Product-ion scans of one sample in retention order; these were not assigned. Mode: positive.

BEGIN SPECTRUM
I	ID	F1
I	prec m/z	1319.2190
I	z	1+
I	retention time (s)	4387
1260.4747/1.000
1258.5377/0.724
701.4709/0.716
1274.5355/0.707
1047.0312/0.671
1259.1584/0.664
932.7775/0.622
1299.9794/0.601
1214.6008/0.494
1217.3795/0.447
1063.2539/0.445
1284.8591/0.440
716.7914/0.432
933.8669/0.418
END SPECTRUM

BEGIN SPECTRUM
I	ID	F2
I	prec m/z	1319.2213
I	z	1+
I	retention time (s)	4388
1301.4419/1.000
1296.5260/0.745
423.1622/0.684
1266.2030/0.629
1243.7385/0.549
1283.0594/0.533
1174.5780/0.501
671.6038/0.468
472.7279/0.460
1261.4238/0.450
796.6338/0.435
905.7839/0.435
389.3745/0.387
1302.3304/0.343
END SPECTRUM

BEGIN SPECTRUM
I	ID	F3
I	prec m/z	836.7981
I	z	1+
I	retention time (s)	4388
819.8054/1.000
809.9984/0.538
776.7833/0.516
280.1871/0.478
492.1303/0.461
752.6133/0.452
817.6886/0.383
582.0532/0.382
611.2006/0.381
812.6725/0.323
524.6899/0.320
586.0582/0.301
818.7328/0.299
821.7789/0.266
END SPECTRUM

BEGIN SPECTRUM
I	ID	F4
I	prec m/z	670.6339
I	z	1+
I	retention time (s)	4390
652.6118/1.000
654.1157/0.903
374.3793/0.605
586.7501/0.378
627.1089/0.338
392.4685/0.321
346.3495/0.311
330.3530/0.310
568.4682/0.307
320.3989/0.296
638.2515/0.278
578.4614/0.263
663.2107/0.259
532.8710/0.249
END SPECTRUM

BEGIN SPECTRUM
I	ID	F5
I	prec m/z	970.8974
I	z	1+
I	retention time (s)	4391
953.9816/1.000
601.5748/0.294
602.6589/0.241
952.9309/0.238
713.7604/0.187
951.9879/0.173
685.6375/0.168
714.7871/0.150
621.6993/0.135
688.6242/0.128
687.6744/0.125
620.6646/0.110
603.7091/0.074
936.0507/0.073
END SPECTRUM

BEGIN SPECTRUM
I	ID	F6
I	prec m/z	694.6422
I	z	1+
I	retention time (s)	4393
184.0718/1.000
169.2081/0.245
357.6863/0.230
133.9821/0.225
111.1385/0.219
159.1585/0.216
371.4565/0.215
374.3845/0.210
107.8614/0.206
350.0451/0.199
124.9579/0.186
317.1378/0.183
END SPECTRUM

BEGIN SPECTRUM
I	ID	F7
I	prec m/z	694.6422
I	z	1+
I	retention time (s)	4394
369.4151/1.000
676.7443/0.574
677.7541/0.554
659.4238/0.533
678.5324/0.364
648.9748/0.338
534.3561/0.265
613.9540/0.255
634.5895/0.239
327.3392/0.224
353.3427/0.195
323.9751/0.192
585.2938/0.171
622.3893/0.164
END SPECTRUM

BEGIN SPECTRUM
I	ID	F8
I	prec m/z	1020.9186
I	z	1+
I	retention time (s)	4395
1004.0422/1.000
1002.8663/0.770
737.6881/0.487
369.3687/0.454
663.7335/0.366
673.7026/0.259
653.7184/0.258
370.4380/0.229
738.7705/0.224
711.7397/0.223
960.7974/0.208
624.6393/0.183
743.8572/0.176
960.1619/0.175
END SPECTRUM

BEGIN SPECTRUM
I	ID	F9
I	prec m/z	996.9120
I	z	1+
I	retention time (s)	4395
979.9418/1.000
978.9625/0.313
648.8174/0.138
649.8082/0.124
977.9514/0.108
647.7899/0.095
739.8098/0.094
627.6614/0.079
713.8485/0.076
711.8046/0.076
714.7358/0.056
674.8580/0.054
712.6956/0.053
980.5710/0.049
END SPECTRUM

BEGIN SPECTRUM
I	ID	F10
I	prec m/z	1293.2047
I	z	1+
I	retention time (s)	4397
1233.2728/1.000
1277.2878/0.943
1276.2991/0.801
1275.4459/0.731
503.3364/0.713
1214.3536/0.643
1251.1707/0.639
689.5428/0.599
1042.8784/0.585
916.8311/0.584
1084.0624/0.584
1234.1451/0.506
1041.9124/0.498
710.6920/0.470
END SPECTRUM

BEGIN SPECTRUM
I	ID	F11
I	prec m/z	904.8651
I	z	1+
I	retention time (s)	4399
648.6732/1.000
621.7614/0.692
647.6278/0.608
622.7472/0.404
620.7396/0.357
566.5958/0.175
677.0505/0.159
603.6954/0.148
564.5853/0.146
704.3516/0.130
635.8004/0.117
565.6416/0.112
646.7087/0.112
887.0225/0.102
END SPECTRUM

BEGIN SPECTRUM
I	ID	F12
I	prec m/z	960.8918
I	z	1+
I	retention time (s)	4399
661.7025/1.000
575.5519/0.864
663.6990/0.849
687.6782/0.650
689.7479/0.471
577.6298/0.355
943.9381/0.330
603.7427/0.157
659.8076/0.156
715.6923/0.150
635.6854/0.147
547.4130/0.147
633.7419/0.104
605.6492/0.093
END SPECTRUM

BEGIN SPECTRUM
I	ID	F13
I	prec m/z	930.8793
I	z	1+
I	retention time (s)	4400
914.8188/1.000
913.5006/0.504
649.6711/0.494
647.6943/0.439
648.6752/0.417
646.9171/0.346
577.6954/0.344
793.7419/0.233
673.7840/0.195
910.0984/0.163
657.5344/0.157
899.7952/0.152
895.7400/0.148
638.7891/0.145
END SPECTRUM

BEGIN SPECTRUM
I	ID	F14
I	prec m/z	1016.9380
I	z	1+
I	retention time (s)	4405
716.7286/1.000
717.7178/0.681
604.5759/0.506
999.9210/0.457
998.9073/0.419
715.7184/0.338
688.6925/0.327
605.5788/0.286
603.5887/0.267
632.6167/0.266
689.6842/0.207
633.5936/0.165
687.6311/0.115
631.6104/0.113
END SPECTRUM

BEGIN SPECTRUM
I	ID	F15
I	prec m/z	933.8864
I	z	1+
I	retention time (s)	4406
184.0709/1.000
635.5858/0.214
661.5981/0.209
95.0843/0.078
192.9977/0.073
196.0123/0.072
311.2892/0.071
606.5374/0.069
388.2996/0.065
663.6156/0.065
633.5610/0.063
247.2266/0.059
637.4733/0.059
571.1487/0.059
END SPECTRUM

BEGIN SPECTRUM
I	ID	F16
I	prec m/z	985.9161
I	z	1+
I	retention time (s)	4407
943.5647/1.000
967.1914/0.791
673.7257/0.636
925.9327/0.622
969.0070/0.521
940.2191/0.499
576.9503/0.463
745.4497/0.421
602.7930/0.413
548.5386/0.391
390.0599/0.390
951.4142/0.366
657.6127/0.361
333.2557/0.360
END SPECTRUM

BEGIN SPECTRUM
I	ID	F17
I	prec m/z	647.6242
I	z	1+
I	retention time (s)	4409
373.4303/1.000
309.3660/0.203
365.4014/0.165
281.2492/0.158
591.4715/0.153
364.4462/0.152
392.3650/0.125
441.4618/0.121
331.3462/0.099
141.1142/0.096
261.3092/0.093
219.2282/0.086
235.2493/0.085
247.2855/0.080
END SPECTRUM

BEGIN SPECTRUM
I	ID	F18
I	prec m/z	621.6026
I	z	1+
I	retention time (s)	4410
346.4276/1.000
347.3859/0.751
365.2442/0.680
291.2407/0.556
309.3698/0.481
169.1972/0.457
282.2613/0.383
183.2048/0.366
337.2848/0.365
289.3195/0.360
375.4227/0.345
311.2842/0.312
225.2366/0.307
206.1637/0.290
END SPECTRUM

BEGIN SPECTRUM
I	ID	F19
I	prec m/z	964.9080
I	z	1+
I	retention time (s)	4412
578.5647/1.000
691.6973/0.972
665.6840/0.971
579.5762/0.860
664.7024/0.795
690.7219/0.683
663.6893/0.465
577.6022/0.375
947.9252/0.240
689.8374/0.167
662.7671/0.156
607.6392/0.116
606.6151/0.096
719.7880/0.079
END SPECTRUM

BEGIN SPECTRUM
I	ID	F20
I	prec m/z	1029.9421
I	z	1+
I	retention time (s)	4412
309.2634/1.000
780.7312/0.837
1012.1678/0.815
635.6487/0.786
597.7404/0.759
615.3146/0.741
984.3230/0.665
746.6885/0.663
778.5829/0.658
992.3641/0.562
968.6704/0.561
864.7780/0.526
715.6750/0.501
687.5882/0.496
END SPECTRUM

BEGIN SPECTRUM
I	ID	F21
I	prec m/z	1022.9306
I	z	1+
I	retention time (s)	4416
1005.9537/1.000
739.7499/0.393
676.7445/0.237
1004.9403/0.214
677.8353/0.204
740.7722/0.159
655.6019/0.153
737.6001/0.149
1004.2028/0.147
626.5975/0.146
738.6506/0.121
625.5862/0.118
764.7352/0.108
674.0096/0.083
END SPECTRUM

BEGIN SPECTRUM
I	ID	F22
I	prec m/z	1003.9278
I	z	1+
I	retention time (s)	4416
675.7836/1.000
677.2197/0.257
669.6183/0.222
311.2156/0.219
293.2576/0.208
985.0001/0.191
747.8862/0.189
367.4320/0.166
592.7465/0.152
953.0022/0.139
637.8026/0.137
687.9083/0.137
913.7892/0.120
969.9822/0.114
END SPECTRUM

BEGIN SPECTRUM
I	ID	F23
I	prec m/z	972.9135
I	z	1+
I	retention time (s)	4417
690.6694/1.000
603.5674/0.922
604.5824/0.800
955.0631/0.664
689.7972/0.644
716.8243/0.547
715.7240/0.453
688.8268/0.362
687.7803/0.347
953.8995/0.317
717.8093/0.227
642.8047/0.170
453.4686/0.154
578.5667/0.147
END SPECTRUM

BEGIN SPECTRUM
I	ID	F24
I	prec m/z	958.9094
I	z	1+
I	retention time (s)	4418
659.7336/1.000
941.9181/0.607
603.6266/0.307
941.0031/0.294
685.8376/0.233
577.5422/0.209
657.5600/0.147
690.7371/0.133
661.7133/0.121
862.8964/0.119
888.1241/0.115
917.0856/0.099
575.5629/0.091
687.8220/0.089
END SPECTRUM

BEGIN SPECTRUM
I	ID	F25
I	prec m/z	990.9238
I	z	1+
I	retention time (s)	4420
690.6931/1.000
691.6826/0.953
604.5881/0.513
689.7196/0.394
605.6029/0.354
973.9724/0.286
717.7281/0.200
603.5842/0.195
578.6024/0.171
577.5662/0.138
716.7450/0.130
576.5398/0.130
972.9205/0.116
688.7006/0.115
END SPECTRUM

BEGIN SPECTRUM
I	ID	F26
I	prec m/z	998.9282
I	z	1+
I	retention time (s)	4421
998.9386/1.000
981.1008/0.391
981.9332/0.378
980.3027/0.231
671.8460/0.215
631.6342/0.211
649.6497/0.167
602.3097/0.147
630.6373/0.142
714.6693/0.114
741.7419/0.092
713.6395/0.086
971.2039/0.067
601.1808/0.066
END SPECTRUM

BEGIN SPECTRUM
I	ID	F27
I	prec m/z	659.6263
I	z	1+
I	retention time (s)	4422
377.3513/1.000
391.4540/0.606
359.3937/0.540
321.3273/0.232
293.3002/0.164
307.3811/0.126
345.3703/0.123
265.2900/0.118
247.2292/0.111
363.3948/0.102
349.3960/0.098
205.2255/0.091
251.2880/0.085
149.1307/0.084
END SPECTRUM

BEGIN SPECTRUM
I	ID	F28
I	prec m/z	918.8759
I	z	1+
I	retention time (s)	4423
619.7161/1.000
910.0651/0.913
605.8220/0.816
636.9107/0.729
900.2144/0.721
844.8594/0.654
876.9050/0.596
901.7847/0.582
259.8669/0.581
900.8546/0.554
301.2006/0.543
642.7111/0.487
580.5283/0.432
667.2969/0.427
END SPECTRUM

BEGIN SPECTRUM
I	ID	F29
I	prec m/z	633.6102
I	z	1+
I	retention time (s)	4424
321.2969/1.000
377.4196/0.718
265.2811/0.447
295.3021/0.329
559.5087/0.307
615.4839/0.260
349.1797/0.236
179.1208/0.217
149.1647/0.209
247.2722/0.196
561.6161/0.191
363.4343/0.188
165.1765/0.166
359.3345/0.165
END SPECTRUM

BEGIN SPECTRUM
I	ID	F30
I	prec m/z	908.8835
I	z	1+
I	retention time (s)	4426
891.1382/1.000
890.0535/0.586
796.0326/0.277
880.9399/0.276
849.5177/0.221
545.1625/0.202
648.5604/0.193
866.4908/0.192
625.6246/0.184
459.5106/0.176
298.2593/0.164
599.4741/0.161
604.5281/0.149
710.0679/0.133
END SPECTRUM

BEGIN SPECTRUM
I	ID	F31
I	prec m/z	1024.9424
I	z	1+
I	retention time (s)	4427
1007.9923/1.000
1007.1807/0.315
677.8625/0.229
1006.3103/0.227
676.7786/0.212
675.7294/0.088
703.8958/0.079
983.1158/0.069
964.5721/0.057
611.6078/0.048
968.0531/0.047
912.9619/0.044
937.6379/0.043
725.8058/0.040
END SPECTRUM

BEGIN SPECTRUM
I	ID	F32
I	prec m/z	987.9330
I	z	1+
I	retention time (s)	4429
688.7681/1.000
687.7827/0.581
714.7363/0.510
690.7080/0.457
604.6051/0.417
969.3251/0.395
971.1183/0.392
602.7052/0.376
731.7606/0.361
970.0496/0.321
942.0735/0.308
453.1287/0.279
603.8397/0.279
577.7870/0.260
END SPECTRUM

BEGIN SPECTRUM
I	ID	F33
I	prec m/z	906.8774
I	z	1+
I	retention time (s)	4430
889.9164/1.000
625.7336/0.654
556.4420/0.490
809.1304/0.477
599.4344/0.411
577.6348/0.372
623.5574/0.355
863.9349/0.329
673.5167/0.305
514.7596/0.295
423.4817/0.279
847.0830/0.242
652.1622/0.226
437.2682/0.224
END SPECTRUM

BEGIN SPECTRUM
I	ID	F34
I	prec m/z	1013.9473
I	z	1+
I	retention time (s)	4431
995.8174/1.000
997.0376/0.751
994.9664/0.541
977.6586/0.262
970.5371/0.245
691.9278/0.241
953.0319/0.227
957.1907/0.198
802.8390/0.194
954.9919/0.186
989.0819/0.180
716.7898/0.178
974.1079/0.164
713.7462/0.155
END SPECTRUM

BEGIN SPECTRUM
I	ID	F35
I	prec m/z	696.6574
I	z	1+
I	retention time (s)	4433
679.6063/1.000
678.8923/0.693
485.1560/0.179
311.3382/0.159
635.3531/0.142
688.7687/0.130
312.3070/0.128
637.3652/0.126
509.8629/0.121
563.7701/0.111
680.3754/0.108
329.6945/0.108
587.1820/0.107
591.5034/0.097
END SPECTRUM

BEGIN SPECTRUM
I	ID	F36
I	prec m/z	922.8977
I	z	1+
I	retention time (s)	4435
905.8467/1.000
905.1090/0.684
649.7014/0.533
903.8546/0.492
576.4122/0.436
885.2642/0.433
591.7552/0.366
613.5580/0.350
873.9396/0.311
852.0989/0.305
640.0790/0.268
879.0068/0.257
594.8210/0.247
677.6068/0.238
END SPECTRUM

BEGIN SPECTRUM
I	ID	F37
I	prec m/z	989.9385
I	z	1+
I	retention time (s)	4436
604.7306/1.000
690.7149/0.944
691.6869/0.615
606.7197/0.434
577.7571/0.421
972.9491/0.421
718.7997/0.401
707.6189/0.401
944.7319/0.351
933.1461/0.348
971.9598/0.335
563.8893/0.329
547.2958/0.325
605.3879/0.321
END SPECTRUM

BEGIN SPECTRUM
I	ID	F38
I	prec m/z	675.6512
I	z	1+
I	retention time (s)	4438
392.3449/1.000
393.3804/0.748
391.3373/0.646
375.4314/0.370
307.3282/0.218
289.3149/0.147
308.3258/0.112
657.7122/0.105
290.2989/0.094
323.3102/0.088
265.3112/0.087
165.1470/0.086
261.3182/0.079
419.4680/0.078
END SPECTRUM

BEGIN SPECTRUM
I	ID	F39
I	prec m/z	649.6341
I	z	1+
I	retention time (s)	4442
393.4234/1.000
649.6266/0.953
392.3252/0.443
374.4525/0.440
391.4398/0.411
281.3403/0.410
155.1233/0.285
197.1729/0.277
239.2695/0.263
141.1254/0.171
631.6772/0.168
323.3938/0.151
593.3392/0.139
421.2861/0.134
END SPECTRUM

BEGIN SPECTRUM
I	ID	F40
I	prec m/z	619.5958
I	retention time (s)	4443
363.3542/1.000
309.2765/0.567
281.3337/0.511
601.8067/0.450
545.4903/0.432
185.1617/0.418
140.9959/0.391
379.4683/0.380
165.1614/0.378
280.0384/0.337
291.1589/0.312
320.3465/0.275
205.1048/0.261
239.2625/0.243
END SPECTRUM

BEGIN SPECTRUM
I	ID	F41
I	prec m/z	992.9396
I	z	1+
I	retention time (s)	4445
693.7449/1.000
578.5658/0.938
692.7222/0.881
719.7341/0.864
691.7555/0.646
718.8236/0.633
579.6296/0.612
606.6331/0.443
607.5745/0.425
690.7360/0.397
577.6061/0.322
976.0443/0.180
605.5968/0.131
664.7865/0.124
END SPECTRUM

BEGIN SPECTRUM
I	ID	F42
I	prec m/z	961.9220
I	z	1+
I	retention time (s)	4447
945.6394/1.000
944.5159/0.964
631.7054/0.517
599.5608/0.361
703.7693/0.352
827.8162/0.346
426.0375/0.329
681.6960/0.313
855.8992/0.300
678.6794/0.297
920.9760/0.288
709.7620/0.278
721.7107/0.278
399.2218/0.277
END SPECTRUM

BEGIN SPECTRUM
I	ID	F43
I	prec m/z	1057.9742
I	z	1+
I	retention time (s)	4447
1041.0559/1.000
1040.0928/0.574
758.8654/0.512
674.9452/0.367
1022.2485/0.346
845.4249/0.337
805.6019/0.304
718.8334/0.273
701.8362/0.269
733.8796/0.245
755.9373/0.231
961.9673/0.226
673.8053/0.215
723.8734/0.209
END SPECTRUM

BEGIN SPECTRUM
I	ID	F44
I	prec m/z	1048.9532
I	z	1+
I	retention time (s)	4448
766.7831/1.000
740.7803/0.502
652.5620/0.407
1031.1074/0.400
765.8406/0.351
1020.1903/0.278
626.6245/0.246
684.6677/0.241
624.6923/0.234
710.7427/0.220
654.6788/0.220
763.9299/0.204
849.6500/0.189
856.4691/0.171
END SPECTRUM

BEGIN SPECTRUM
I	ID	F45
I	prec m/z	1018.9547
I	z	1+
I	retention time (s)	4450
718.8018/1.000
719.7252/0.938
604.5752/0.594
717.7183/0.392
605.5515/0.351
603.5988/0.268
1001.9557/0.168
690.6791/0.158
691.7224/0.151
1000.9457/0.149
716.7034/0.131
632.7012/0.122
633.7023/0.103
720.8557/0.066
END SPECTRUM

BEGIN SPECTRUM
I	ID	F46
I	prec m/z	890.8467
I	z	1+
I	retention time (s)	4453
577.7032/1.000
551.6424/0.806
854.1736/0.773
827.6714/0.601
872.9678/0.560
705.5829/0.532
685.8597/0.512
847.9082/0.495
831.0300/0.484
831.7373/0.465
591.7081/0.436
715.4482/0.412
444.3783/0.386
603.6958/0.349
END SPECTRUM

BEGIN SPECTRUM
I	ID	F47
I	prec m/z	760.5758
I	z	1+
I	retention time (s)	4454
183.9889/1.000
743.8260/0.073
742.8126/0.060
619.7170/0.035
547.4349/0.035
281.0334/0.033
505.1732/0.033
741.8745/0.029
504.3193/0.022
702.6353/0.021
701.0099/0.019
431.0908/0.018
282.2952/0.016
283.1877/0.014
END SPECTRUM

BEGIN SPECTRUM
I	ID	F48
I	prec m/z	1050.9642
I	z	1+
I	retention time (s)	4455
1033.0797/1.000
1022.1384/0.330
980.9884/0.305
1008.0531/0.300
1007.2999/0.296
1015.0903/0.250
990.0267/0.240
991.7979/0.214
949.1930/0.179
880.3163/0.175
990.8627/0.169
967.0493/0.166
767.0521/0.159
931.8472/0.155
END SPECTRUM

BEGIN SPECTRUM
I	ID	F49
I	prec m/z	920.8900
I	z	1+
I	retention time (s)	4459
861.7124/1.000
902.6338/0.645
862.8778/0.436
591.4978/0.351
593.5730/0.245
737.7341/0.243
647.5851/0.216
893.9515/0.215
648.6133/0.201
713.7992/0.186
876.3221/0.184
437.1071/0.175
860.6107/0.164
694.6545/0.161
END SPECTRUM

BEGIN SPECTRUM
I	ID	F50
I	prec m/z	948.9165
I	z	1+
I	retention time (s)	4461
930.8916/1.000
709.8612/0.505
566.4427/0.471
517.4512/0.448
443.1981/0.441
693.6837/0.382
578.7023/0.381
893.9984/0.362
696.5509/0.342
642.1250/0.301
639.2760/0.293
532.3140/0.273
905.9279/0.272
660.5981/0.257
END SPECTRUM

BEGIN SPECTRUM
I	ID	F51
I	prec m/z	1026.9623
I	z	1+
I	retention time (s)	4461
184.0712/1.000
390.0301/0.454
388.0268/0.196
389.0249/0.114
330.9594/0.096
797.5018/0.083
288.6894/0.076
332.9175/0.065
138.9198/0.058
922.4730/0.058
768.4286/0.057
138.9860/0.056
538.8583/0.053
END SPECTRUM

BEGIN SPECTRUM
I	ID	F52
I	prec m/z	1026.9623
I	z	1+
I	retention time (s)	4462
1009.9120/1.000
1008.7480/0.196
727.8698/0.181
673.8385/0.168
991.9789/0.094
679.8374/0.088
643.8593/0.082
741.8610/0.079
968.2576/0.069
678.8608/0.068
769.9135/0.065
645.7808/0.063
740.9084/0.062
705.8684/0.049
END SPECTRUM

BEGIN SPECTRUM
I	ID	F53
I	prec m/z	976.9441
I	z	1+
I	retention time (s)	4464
960.0505/1.000
703.7455/0.477
702.8145/0.305
677.7434/0.246
676.7805/0.213
959.2280/0.158
648.7132/0.154
565.6670/0.119
674.6730/0.107
564.6630/0.100
620.7334/0.096
649.7416/0.095
675.7164/0.090
701.8436/0.086
END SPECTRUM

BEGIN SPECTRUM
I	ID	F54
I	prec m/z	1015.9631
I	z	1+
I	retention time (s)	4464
997.5520/1.000
716.7806/0.938
1006.7767/0.818
603.6970/0.601
998.2605/0.475
955.0619/0.378
714.7455/0.354
551.3993/0.318
984.1077/0.316
717.7690/0.304
833.7811/0.259
389.0457/0.217
661.7218/0.209
715.7860/0.205
END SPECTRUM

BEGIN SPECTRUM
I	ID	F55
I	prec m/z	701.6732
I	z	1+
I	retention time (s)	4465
419.4705/1.000
373.4179/0.772
307.3167/0.558
289.2656/0.480
683.6877/0.472
193.2264/0.246
349.4141/0.210
335.3239/0.206
247.2617/0.166
293.3329/0.151
309.2934/0.140
643.7947/0.136
433.4264/0.132
614.8782/0.120
END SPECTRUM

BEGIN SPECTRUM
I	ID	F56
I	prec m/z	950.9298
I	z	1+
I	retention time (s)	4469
677.7701/1.000
933.9659/0.950
676.7925/0.552
651.7776/0.507
650.7405/0.292
649.7946/0.252
675.8439/0.227
932.9321/0.174
691.7418/0.155
564.5652/0.151
623.7269/0.108
565.6198/0.096
934.8711/0.088
663.8328/0.083
END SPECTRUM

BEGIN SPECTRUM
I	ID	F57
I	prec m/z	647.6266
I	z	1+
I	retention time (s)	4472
391.4293/1.000
629.5440/0.489
591.5942/0.381
535.2515/0.248
441.3922/0.229
630.6270/0.197
559.6135/0.170
479.4351/0.128
379.3126/0.110
587.2755/0.106
252.2592/0.105
477.3552/0.104
605.1955/0.104
151.1809/0.103
END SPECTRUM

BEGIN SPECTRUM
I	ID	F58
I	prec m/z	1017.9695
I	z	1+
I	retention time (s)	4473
718.7008/1.000
717.7241/0.472
999.6322/0.343
1001.2178/0.310
604.6678/0.304
1000.4757/0.248
605.6910/0.234
606.6226/0.222
632.7121/0.222
716.5883/0.220
603.6615/0.190
690.8295/0.142
631.6712/0.119
689.7965/0.116
END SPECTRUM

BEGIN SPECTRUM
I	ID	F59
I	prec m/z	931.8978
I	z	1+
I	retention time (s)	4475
675.7216/1.000
563.5537/0.635
649.7520/0.295
931.9066/0.241
663.7233/0.201
632.6727/0.188
647.7430/0.144
913.7139/0.124
914.9346/0.120
577.5958/0.117
703.8671/0.082
872.7690/0.081
603.6342/0.073
369.3701/0.061
END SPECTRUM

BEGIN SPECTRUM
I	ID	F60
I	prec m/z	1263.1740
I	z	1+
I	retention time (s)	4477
1247.4335/1.000
1246.3540/0.731
1203.2888/0.295
1204.4753/0.275
1218.3092/0.247
620.8441/0.176
471.1921/0.138
545.6294/0.132
876.6967/0.123
285.2502/0.117
689.1906/0.108
1164.8412/0.105
524.9264/0.096
1011.8256/0.095
END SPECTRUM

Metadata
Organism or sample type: Homo sapiens
Mass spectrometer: LTQ Orbitrap Velos
Treatment: pandemic H1N1 influenza virus (Cal04)
Strain: Calu-3
Material: cultured lung cells, lipid extract
Method: lipidomics LC-MS/MS, positive mode, C18 column, LTQ Orbitrap Velos
Extract: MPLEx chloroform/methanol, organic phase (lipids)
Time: 24 h
Data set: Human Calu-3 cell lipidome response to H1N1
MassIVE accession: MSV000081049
